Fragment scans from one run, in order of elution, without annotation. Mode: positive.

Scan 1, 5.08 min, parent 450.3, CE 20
(99.0,16);(155.0,65);(173.0,21);(245.2,19)
(263.2,46);(337.3,100);(338.3,21);(339.3,15)
(339.3,17);(414.3,75);(415.3,27);(417.2,58)
(418.3,15);(432.3,23)

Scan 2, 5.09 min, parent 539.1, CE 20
(104.1,17);(184.1,15);(539.1,100)

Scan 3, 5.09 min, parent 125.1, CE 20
(123.1,100)

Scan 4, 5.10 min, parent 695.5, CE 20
(89.1,100);(101.1,25);(103.1,22);(133.1,48)
(147.1,31);(177.1,34);(191.1,23)

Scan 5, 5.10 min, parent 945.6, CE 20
(89.1,3);(494.3,4);(496.3,100);(497.4,26)
(498.3,5);(945.7,3)

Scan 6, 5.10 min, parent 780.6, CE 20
(87.1,28);(89.1,100);(101.1,18);(101.1,18)
(103.1,46);(133.1,93);(147.1,31);(177.1,34)
(184.1,36);(191.1,23);(205.1,17);(496.3,18)

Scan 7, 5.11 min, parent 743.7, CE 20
(87.1,20);(89.1,100);(101.1,17);(103.1,58)
(133.1,82);(147.1,30);(177.1,34);(191.1,26)

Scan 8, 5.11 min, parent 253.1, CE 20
(103.0,100)

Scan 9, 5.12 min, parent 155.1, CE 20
(67.1,44);(92.1,47);(95.1,46);(136.0,41)
(153.1,100)

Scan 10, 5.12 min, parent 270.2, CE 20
(87.0,31);(89.1,45);(103.0,100);(121.1,27)
(131.1,19);(133.1,49);(147.1,13);(207.1,23)
(235.1,11);(253.1,32)

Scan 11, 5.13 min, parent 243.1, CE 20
(84.0,88);(86.1,100);(132.1,54)

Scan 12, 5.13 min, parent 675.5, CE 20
(89.1,100);(101.1,31);(103.1,40);(133.1,61)
(147.1,29);(177.1,27);(184.1,62);(675.5,33)

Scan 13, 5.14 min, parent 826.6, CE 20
(87.1,35);(89.1,100);(101.1,28);(103.1,66)
(129.1,27);(133.1,79);(147.1,39);(191.1,25)
(496.3,58);(524.4,46)

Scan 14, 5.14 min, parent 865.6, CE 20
(87.0,32);(87.1,34);(89.1,100);(101.1,38)
(103.1,50);(133.1,70);(191.1,37);(496.3,32)

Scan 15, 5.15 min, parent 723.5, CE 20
(87.0,18);(89.1,100);(101.1,19);(103.1,42)
(133.1,66);(147.1,33);(177.1,31);(191.1,19)

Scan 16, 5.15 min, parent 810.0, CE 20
(73.0,15);(87.1,16);(89.1,100);(101.1,20)
(103.1,34);(133.1,66);(145.1,18);(147.1,36)
(161.1,15);(177.1,25);(184.1,25);(191.1,17)
(496.3,82)

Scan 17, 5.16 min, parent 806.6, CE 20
(87.0,34);(87.1,32);(89.1,99);(101.1,25)
(103.1,58);(129.1,22);(133.1,100);(147.1,55)
(177.1,34);(184.1,34);(191.1,29);(496.3,55)
(806.6,54)

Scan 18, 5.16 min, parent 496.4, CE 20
(86.1,3);(104.1,63);(105.1,3);(184.1,100)
(185.1,5);(478.3,5);(496.3,83)

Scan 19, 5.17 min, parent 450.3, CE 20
(76.0,12);(95.1,11);(99.0,10);(155.0,36)
(245.2,11);(263.2,25);(337.3,81);(338.3,14)
(339.3,23);(414.3,100);(415.3,30);(417.2,40)
(418.3,12);(432.3,34);(433.3,9);(450.3,11)

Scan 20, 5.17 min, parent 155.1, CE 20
(95.1,96);(136.0,100);(153.1,85)

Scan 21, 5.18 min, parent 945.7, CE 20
(494.3,2);(496.3,100);(497.3,28);(498.4,4)
(945.7,3)

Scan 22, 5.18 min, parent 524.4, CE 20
(86.1,3);(104.1,79);(105.1,5);(184.1,99)
(185.1,6);(258.1,2);(504.4,2);(506.4,6)
(522.4,44);(524.4,100)

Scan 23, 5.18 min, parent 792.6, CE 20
(87.0,11);(87.1,15);(89.1,64);(103.1,26)
(133.1,43);(147.1,27);(177.1,18);(191.1,12)
(205.1,10);(496.3,100);(497.4,14)

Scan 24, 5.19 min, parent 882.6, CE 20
(89.1,100);(103.1,63);(133.1,86);(432.3,34)
(496.3,59)

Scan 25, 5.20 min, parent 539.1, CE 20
(104.1,16);(184.1,15);(539.1,100)

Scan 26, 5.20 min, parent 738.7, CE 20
(85.1,12);(87.0,14);(89.1,100);(101.1,14)
(103.1,43);(117.1,12);(133.1,63);(145.1,14)
(147.1,47);(159.1,13);(177.1,17);(191.1,23)
(249.2,15);(496.3,18);(497.3,13)

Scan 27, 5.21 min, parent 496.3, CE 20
(86.1,3);(104.1,65);(105.1,3);(184.1,100)
(185.1,5);(478.3,5);(496.3,76)

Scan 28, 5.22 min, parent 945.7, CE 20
(494.3,3);(496.3,100);(497.4,27);(498.4,4)
(945.7,3)

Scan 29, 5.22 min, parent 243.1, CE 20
(84.0,100);(86.1,68);(130.1,14);(132.1,50)
(197.1,26)

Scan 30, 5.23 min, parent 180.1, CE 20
(77.0,6);(95.1,4);(105.0,100);(106.0,6)

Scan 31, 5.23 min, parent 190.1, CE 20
(67.1,22);(71.1,14);(91.1,15);(93.1,23)
(95.1,100);(109.1,22);(119.1,21);(137.1,45)
(144.0,13);(155.1,15);(162.1,20)

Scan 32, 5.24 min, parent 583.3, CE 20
(104.1,4);(155.0,7);(184.1,6);(295.1,8)
(297.1,14);(341.3,6);(524.4,4);(566.3,9)
(567.3,4);(581.3,13);(583.3,100)

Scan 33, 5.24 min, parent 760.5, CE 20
(87.0,16);(87.1,11);(89.1,82);(101.1,14)
(103.1,35);(117.1,13);(129.1,10);(133.1,45)
(145.1,11);(147.1,34);(177.1,27);(184.1,87)
(191.1,26);(205.1,9);(758.6,100);(760.6,62)

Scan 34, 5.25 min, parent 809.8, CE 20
(87.0,18);(87.1,18);(89.1,100);(101.1,19)
(103.1,51);(117.1,25);(133.1,61);(147.1,31)
(159.1,17);(177.1,26);(184.1,60);(191.1,36)
(496.3,93);(807.6,28)

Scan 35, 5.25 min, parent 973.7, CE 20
(89.1,4);(496.3,23);(497.4,7);(520.3,9)
(521.4,8);(522.4,31);(523.4,10);(524.4,100)
(525.4,28);(526.4,6);(973.7,3)

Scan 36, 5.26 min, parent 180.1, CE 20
(77.0,4);(95.1,4);(105.0,100);(106.0,7)

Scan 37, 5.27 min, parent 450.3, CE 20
(76.0,6);(99.0,5);(121.1,3);(155.0,10)
(158.1,4);(161.1,4);(173.0,3);(175.2,3)
(215.2,4);(245.2,3);(257.2,3);(263.2,9)
(321.3,6);(337.3,20);(338.3,5);(339.3,17)
(340.3,5);(414.3,100);(415.3,29);(416.3,6)
(417.2,9);(432.3,29);(433.3,10);(450.3,7)

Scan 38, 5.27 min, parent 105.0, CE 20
(77.0,66);(105.0,100)

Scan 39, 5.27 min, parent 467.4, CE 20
(76.0,7);(86.1,5);(104.1,74);(105.1,6)
(158.1,6);(184.1,98);(185.1,5);(339.3,14)
(414.3,100);(415.3,36);(432.3,60);(433.3,15)
(450.3,27);(451.3,8)

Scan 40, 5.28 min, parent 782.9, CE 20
(73.1,14);(87.0,24);(87.1,19);(89.1,100)
(101.1,25);(101.1,16);(103.1,49);(117.1,21)
(133.1,71);(147.1,52);(177.1,32);(184.1,99)
(191.1,25);(205.1,18);(496.3,20);(780.6,18)
(782.6,100)

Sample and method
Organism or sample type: Homo sapiens
Mass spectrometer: Bruker Impact II QqTOF
Preparation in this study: Serum extracted with methanol and methyl tert-butyl ether, polar phase reconstituted in acetonitrile/water; HILIC (SeQuant ZIC-pHILIC) LC-MS/MS on Bruker Impact II QqTOF, data-dependent acquisition, positive mode.
Clinical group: compensated NAFLD-related cirrhosis
Material: serum
Method: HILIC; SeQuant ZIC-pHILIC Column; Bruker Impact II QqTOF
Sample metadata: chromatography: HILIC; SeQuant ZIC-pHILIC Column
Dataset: Cirrhosis-related metabolomics study
